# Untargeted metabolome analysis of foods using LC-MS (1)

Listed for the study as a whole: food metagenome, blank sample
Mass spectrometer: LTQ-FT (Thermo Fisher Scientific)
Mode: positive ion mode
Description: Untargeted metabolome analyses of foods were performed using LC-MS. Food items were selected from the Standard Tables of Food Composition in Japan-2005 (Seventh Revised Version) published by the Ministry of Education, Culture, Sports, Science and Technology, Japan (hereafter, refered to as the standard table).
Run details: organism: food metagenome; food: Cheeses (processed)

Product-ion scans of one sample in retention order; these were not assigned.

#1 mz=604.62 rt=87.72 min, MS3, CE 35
W [below 10%]	247.575
M [10-30%]	182.216	192.362	213.045	248.555	285.445	303.256	338.363	360.506
S [30-70%]	266.163
VS [above 70% of base peak]	265.285	340.539

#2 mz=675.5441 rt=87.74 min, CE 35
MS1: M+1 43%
W [below 10%]	273.181	362.348	439.245	475.358	588.894	598.596	613.125	617.570	629.681	644.595	646.160	658.288
M [10-30%]	656.842
VS [above 70% of base peak]	657.513

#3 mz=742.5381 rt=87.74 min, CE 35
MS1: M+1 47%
W [below 10%]	601.590
M [10-30%]	602.760
VS [above 70% of base peak]	603.568

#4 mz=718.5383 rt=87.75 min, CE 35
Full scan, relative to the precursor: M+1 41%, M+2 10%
W [below 10%]	575.729
M [10-30%]	576.716
VS [above 70% of base peak]	577.591

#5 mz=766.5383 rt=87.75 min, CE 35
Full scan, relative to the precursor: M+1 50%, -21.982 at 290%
W [below 10%]	519.579	722.510	723.615	748.478
VS [above 70% of base peak]	625.551

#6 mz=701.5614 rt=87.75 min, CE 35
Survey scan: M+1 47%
W [below 10%]	362.254	363.311	391.709	488.128	655.287	665.382	682.631	686.050
M [10-30%]	337.288	575.702	576.548
S [30-70%]	365.402	683.530
VS [above 70% of base peak]	364.322

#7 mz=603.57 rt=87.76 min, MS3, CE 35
M [10-30%]	179.016	244.288	246.207	263.182	264.386	266.078	267.186	320.443	511.506	567.627
S [30-70%]	339.437	528.568
VS [above 70% of base peak]	265.388	529.682

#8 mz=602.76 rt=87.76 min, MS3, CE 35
W [below 10%]	190.853	264.568	266.490	302.412	529.356	546.338
M [10-30%]	182.988	240.000	247.426	249.365	263.057	319.186	492.688
VS [above 70% of base peak]	265.259

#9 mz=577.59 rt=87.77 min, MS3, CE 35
M [10-30%]	163.010	240.052	319.260	341.436	362.344
S [30-70%]	177.206	247.095	263.277	267.001	503.730	521.659
VS [above 70% of base peak]	237.293	239.064	265.357

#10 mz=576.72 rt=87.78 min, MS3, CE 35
M [10-30%]	178.758	237.037	239.148	245.054	265.226	266.271	275.331	297.250	311.049	321.548	484.423
S [30-70%]	264.010	503.823
VS [above 70% of base peak]	247.238

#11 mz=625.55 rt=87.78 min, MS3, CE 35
W [below 10%]	192.842	197.170	201.177	249.270	267.183	285.234	327.708	395.234
VS [above 70% of base peak]	341.396

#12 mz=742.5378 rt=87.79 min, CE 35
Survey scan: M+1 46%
W [below 10%]	601.693
S [30-70%]	602.728
VS [above 70% of base peak]	603.706

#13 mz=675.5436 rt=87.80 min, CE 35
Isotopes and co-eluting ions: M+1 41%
W [below 10%]	226.020	350.959	364.448	420.389	460.406	492.565	535.326	588.708	599.471	628.688	644.280	659.654
M [10-30%]	658.503
VS [above 70% of base peak]	657.501

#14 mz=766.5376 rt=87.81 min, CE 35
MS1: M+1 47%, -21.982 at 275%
W [below 10%]	341.388	722.531	723.465
VS [above 70% of base peak]	625.579

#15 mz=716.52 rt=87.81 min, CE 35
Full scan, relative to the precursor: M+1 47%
W [below 10%]	555.656	698.666	699.582
VS [above 70% of base peak]	575.490

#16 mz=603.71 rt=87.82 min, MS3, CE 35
W [below 10%]	187.193	209.087	259.409	263.321	264.198	267.120	303.134	320.770	459.577
M [10-30%]	248.167	323.289	339.257
S [30-70%]	247.225
VS [above 70% of base peak]	265.226

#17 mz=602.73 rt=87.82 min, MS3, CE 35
M [10-30%]	324.371	385.734
S [30-70%]	247.146	263.322
VS [above 70% of base peak]	245.329	264.159	265.435	529.711

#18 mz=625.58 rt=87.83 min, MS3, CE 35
W [below 10%]	185.217	201.274	229.144	239.419	255.244	265.119	267.539	307.492	339.432	346.766	388.602
VS [above 70% of base peak]	341.393

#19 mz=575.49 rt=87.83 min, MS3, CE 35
M [10-30%]	265.194	318.908	323.155
S [30-70%]	239.141	245.368	263.348	311.375	483.664	501.506
VS [above 70% of base peak]	217.196

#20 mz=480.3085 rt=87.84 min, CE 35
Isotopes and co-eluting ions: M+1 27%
W [below 10%]	419.150
VS [above 70% of base peak]	462.259

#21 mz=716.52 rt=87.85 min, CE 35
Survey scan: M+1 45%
W [below 10%]	454.276	699.187
VS [above 70% of base peak]	575.553

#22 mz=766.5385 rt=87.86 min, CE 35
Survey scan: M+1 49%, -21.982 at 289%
W [below 10%]	341.405	426.405	722.701
VS [above 70% of base peak]	625.548

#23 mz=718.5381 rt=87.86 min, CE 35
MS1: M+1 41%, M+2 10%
S [30-70%]	578.570
VS [above 70% of base peak]	577.539

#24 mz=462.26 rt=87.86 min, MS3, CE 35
W [below 10%]	155.008	193.052	279.140	307.213	335.433	339.236	363.623	377.165	415.306	433.257	444.363
M [10-30%]	265.283	308.279
VS [above 70% of base peak]	419.098

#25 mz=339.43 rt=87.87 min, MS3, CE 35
M [10-30%]	106.926	109.058	111.137	121.074	137.008	150.941	165.039	191.206	321.336
S [30-70%]	135.088	149.083	163.124	247.258
VS [above 70% of base peak]	265.200

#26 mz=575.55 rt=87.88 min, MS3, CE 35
M [10-30%]	170.885	203.203	245.178	301.374	385.921	519.568
S [30-70%]	221.121	239.035	265.361	313.373	339.315	501.359
VS [above 70% of base peak]	263.257	319.315

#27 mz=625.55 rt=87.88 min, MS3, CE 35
W [below 10%]	267.152	269.176	339.512	463.509	475.601
VS [above 70% of base peak]	341.421

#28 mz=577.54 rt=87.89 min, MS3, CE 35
W [below 10%]	240.167	266.008	279.297	293.618	319.330
M [10-30%]	191.103	238.902	257.376	266.871	320.368	503.929
S [30-70%]	209.524	237.169
VS [above 70% of base peak]	265.357

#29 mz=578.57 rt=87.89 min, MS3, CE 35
W [below 10%]	219.349	323.151
M [10-30%]	238.252	267.473	276.405	297.346	391.521	521.446	522.399
S [30-70%]	237.255	239.218	295.118	503.616
VS [above 70% of base peak]	265.226

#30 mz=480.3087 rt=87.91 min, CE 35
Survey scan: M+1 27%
W [below 10%]	265.192	419.273
S [30-70%]	339.403
VS [above 70% of base peak]	462.221
